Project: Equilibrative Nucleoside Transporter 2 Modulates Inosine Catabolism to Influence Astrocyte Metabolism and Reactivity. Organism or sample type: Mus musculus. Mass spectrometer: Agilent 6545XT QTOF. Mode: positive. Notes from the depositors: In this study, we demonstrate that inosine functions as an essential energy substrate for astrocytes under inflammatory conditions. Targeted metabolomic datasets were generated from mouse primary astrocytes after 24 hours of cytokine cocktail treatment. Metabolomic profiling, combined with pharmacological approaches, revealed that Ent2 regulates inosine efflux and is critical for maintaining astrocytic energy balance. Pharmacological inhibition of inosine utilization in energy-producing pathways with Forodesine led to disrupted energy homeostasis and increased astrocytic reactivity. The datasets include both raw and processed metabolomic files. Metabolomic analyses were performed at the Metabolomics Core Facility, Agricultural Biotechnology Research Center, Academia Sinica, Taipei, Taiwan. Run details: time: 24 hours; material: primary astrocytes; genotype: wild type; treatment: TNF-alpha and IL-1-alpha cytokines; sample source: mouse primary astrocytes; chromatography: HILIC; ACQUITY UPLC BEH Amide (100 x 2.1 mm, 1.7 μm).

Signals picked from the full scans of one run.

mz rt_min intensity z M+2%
222.112 13.57 2.6e2 - -
55.054 13.59 3.2e2 - -
112.076 13.61 2.7e2 - -
139.050 13.62 3.5e2 - -
124.025 13.62 3.0e2 - -
153.091 13.64 4.0e2 - -
391.283 13.65 2.9e2 - -
110.096 13.65 3.7e2 - -
155.070 13.65 3.2e2 - -
55.054 13.66 2.9e2 - -
183.101 13.67 3.3e2 - -
81.913 13.71 3.8e2 - -
82.914 13.72 3.6e2 - -
181.123 13.74 3.0e2 - -
79.054 13.75 3.6e2 - -
142.122 13.77 4.1e2 - -
75.092 13.77 2.8e2 - -
122.096 13.78 3.5e2 - -
139.094 13.79 3.2e2 - -
463.316 13.79 2.5e2 - -
124.076 13.80 3.7e2 - -
143.117 13.81 4.6e2 - -
123.116 13.82 3.2e2 - -
122.096 13.83 2.9e2 - -
194.117 13.85 3.5e2 - -
157.086 13.85 2.6e2 - -
137.096 13.87 3.3e2 - -
425.361 13.87 2.2e2 - -
81.913 13.88 3.4e2 - -
124.076 13.89 5.1e2 - -
77.038 13.89 4.1e2 - -
162.899 13.89 3.2e2 - -
112.095 13.90 3.8e2 - -
183.102 13.91 2.8e2 - -
107.086 13.92 3.2e2 - -
393.285 13.92 3.0e2 - -
82.065 13.93 3.1e2 - -
234.917 13.94 2.5e2 - -
153.138 13.98 3.5e2 - -
96.080 13.98 2.6e2 - -
153.091 13.99 4.1e2 - -
198.196 13.99 2.9e2 - -
194.117 14.00 3.8e2 - -
288.288 14.00 3.6e2 - -
222.112 14.01 3.5e2 - -
75.091 14.03 4.8e2 - -
139.075 14.03 3.7e2 - -
74.096 14.04 7.3e2 - -
73.084 14.07 4.4e2 - -
82.914 14.08 2.7e2 - -
129.102 14.09 9.0e2 - -
485.429 14.09 3.1e2 - -
253.228 14.10 2.4e2 - -
156.138 14.11 3.4e2 - -
78.956 14.13 2.7e2 - -
222.113 14.14 3.2e2 - -
122.097 14.14 2.7e2 - -
146.926 14.15 2.5e2 - -
121.101 14.16 3.7e2 - -
139.075 14.16 3.0e2 - -
288.288 14.21 3.7e2 - -
112.095 14.22 3.6e2 - -
105.954 14.24 3.6e2 - -
399.346 14.27 2.6e2 - -
153.138 14.28 3.6e2 - -
139.095 14.29 3.2e2 - -
115.076 14.30 4.2e2 - -
122.097 14.32 3.1e2 - -
485.429 14.32 2.7e2 - -
162.899 14.33 4.1e2 - -
120.982 14.37 2.7e2 - -
152.070 14.40 3.4e2 - -
104.993 14.41 2.8e2 - -
153.138 14.42 3.0e2 - -
223.977 14.43 3.1e2 - -
263.145 14.44 3.1e2 - -
485.429 14.44 3.3e2 - -
222.113 14.45 2.3e2 - -
194.117 14.46 3.5e2 - -
169.085 14.46 3.0e2 - -
97.065 14.50 6.5e2 - -
234.917 14.54 3.4e2 - -
372.829 14.54 3.2e2 - -
139.094 14.56 3.0e2 - -
146.926 14.57 3.6e2 - -
125.071 14.59 3.3e2 - -
234.917 14.59 3.1e2 - -
125.025 14.59 2.9e2 - -
74.096 14.61 4.2e2 - -
139.075 14.63 5.5e2 - -
109.101 14.64 3.6e2 - -
81.913 14.65 4.1e2 - -
399.346 14.65 2.6e2 - -
241.002 14.67 3.2e2 - -
104.071 14.67 2.9e2 - -
356.855 14.69 2.6e2 - -
184.180 14.69 2.7e2 - -
288.288 14.71 3.1e2 - -
101.008 14.74 2.8e2 - -
112.095 14.74 3.3e2 - -
194.117 14.75 3.1e2 - -
81.913 14.80 3.3e2 - -
372.829 14.80 3.1e2 - -
393.285 14.80 3.0e2 - -
143.018 14.84 3.3e2 - -
121.101 14.84 4.1e2 - -
125.025 14.84 2.8e2 - -
127.074 14.84 2.7e2 - -
122.096 14.86 2.8e2 - -
109.100 14.86 2.7e2 - -
74.096 14.87 3.5e2 - -
263.145 14.87 3.5e2 - -
241.002 14.88 3.3e2 - -
149.023 14.88 3.0e2 - -
104.071 14.89 3.4e2 - -
169.085 14.92 3.4e2 - -
99.972 14.93 3.9e2 - -
222.112 14.93 3.2e2 - -
91.054 14.93 2.8e2 - -
288.288 14.95 2.6e2 - -
78.956 14.96 2.4e2 - -
110.071 14.97 4.3e2 - -
115.076 14.98 3.9e2 - -
162.899 14.99 3.4e2 - -
123.055 14.99 2.7e2 - -
82.914 14.99 3.1e2 - -
153.138 14.99 3.0e2 - -
399.346 14.99 2.7e2 - -
122.096 15.03 2.7e2 - -
421.328 15.04 3.5e2 - -
99.978 15.04 3.9e2 - -
169.085 15.04 3.2e2 - -
81.913 15.08 3.3e2 - -
74.096 15.08 2.9e2 - -
152.070 15.09 3.3e2 - -
288.288 15.10 3.1e2 - -
112.095 15.11 4.6e2 - -
399.347 15.12 2.7e2 - -
263.145 15.13 3.9e2 - -
97.065 15.13 8.6e2 - -
372.829 15.14 2.8e2 - -
143.117 15.14 2.5e2 - -
119.086 15.14 2.2e2 - -
82.914 15.15 2.9e2 - -
391.283 15.15 2.7e2 - -
78.956 15.17 3.1e2 - -
245.196 15.18 5.4e2 - -
82.065 15.19 2.8e2 - -
234.917 15.20 3.9e2 - -
152.070 15.21 3.6e2 - -
122.096 15.21 3.2e2 - -
263.145 15.21 3.1e2 - -
174.160 15.22 4.0e2 - -
427.376 15.22 3.8e2 - -
94.930 15.23 3.0e2 - -
115.076 15.23 3.7e2 - -
139.094 15.23 3.3e2 - -
99.973 15.24 3.2e2 - -
102.968 15.24 3.1e2 - -
74.096 15.24 2.9e2 - -
125.025 15.28 3.8e2 - -
162.899 15.30 3.0e2 - -
91.054 15.31 3.8e2 - -
153.091 15.31 2.6e2 - -
97.065 15.32 7.0e2 - -
101.008 15.33 3.8e2 - -
263.145 15.33 2.8e2 - -
82.065 15.33 3.1e2 - -
237.195 15.34 4.0e2 - -
169.085 15.34 3.4e2 - -
119.087 15.35 2.6e2 - -
122.096 15.36 3.0e2 - -
241.002 15.37 2.8e2 - -
427.376 15.38 3.6e2 - -
263.145 15.41 2.6e2 - -
82.065 15.43 3.2e2 - -
162.899 15.43 3.9e2 - -
99.978 15.45 3.9e2 - -
153.138 15.45 3.3e2 - -
241.002 15.48 2.7e2 - -
99.972 15.49 4.3e2 - -
121.101 15.50 4.0e2 - -
125.025 15.50 2.3e2 - -
125.071 15.51 3.6e2 - -
195.138 15.53 2.5e2 - -
101.008 15.53 2.9e2 - -
393.284 15.53 2.8e2 - -
169.085 15.54 3.0e2 - -
102.968 15.54 2.9e2 - -
109.101 15.55 4.0e2 - -
143.018 15.56 3.6e2 - -
112.095 15.56 3.3e2 - -
146.925 15.58 2.4e2 - -
288.288 15.58 2.8e2 - -
115.076 15.59 3.9e2 - -
399.346 15.62 3.2e2 - -
152.070 15.63 3.8e2 - -
174.160 15.63 3.1e2 - -
82.065 15.67 3.2e2 - -
263.145 15.67 2.8e2 - -
146.925 15.68 2.4e2 - -
74.096 15.68 2.7e2 - -
241.002 15.68 2.7e2 - -
142.035 15.70 3.8e2 - -
78.956 15.72 3.5e2 - -
393.286 15.73 2.7e2 - -
234.917 15.73 3.4e2 - -
93.070 15.74 3.4e2 - -
125.025 15.78 3.3e2 - -
372.830 15.80 2.6e2 - -
125.071 15.82 3.2e2 - -
263.144 15.82 3.1e2 - -
421.328 15.82 2.5e2 - -
74.096 15.83 2.7e2 - -
146.926 15.84 2.7e2 - -
109.101 15.85 2.7e2 - -
162.899 15.87 3.9e2 - -
125.025 15.87 3.9e2 - -
124.076 15.87 3.8e2 - -
241.002 15.87 3.4e2 - -
399.347 15.87 2.7e2 - -
143.018 15.88 3.9e2 - -
101.008 15.88 2.9e2 - -
70.065 15.89 3.0e2 - -
81.913 15.89 3.0e2 - -
78.956 15.90 3.4e2 - -
393.286 15.92 3.2e2 - -
109.064 15.93 3.0e2 - -
174.160 15.94 3.1e2 - -
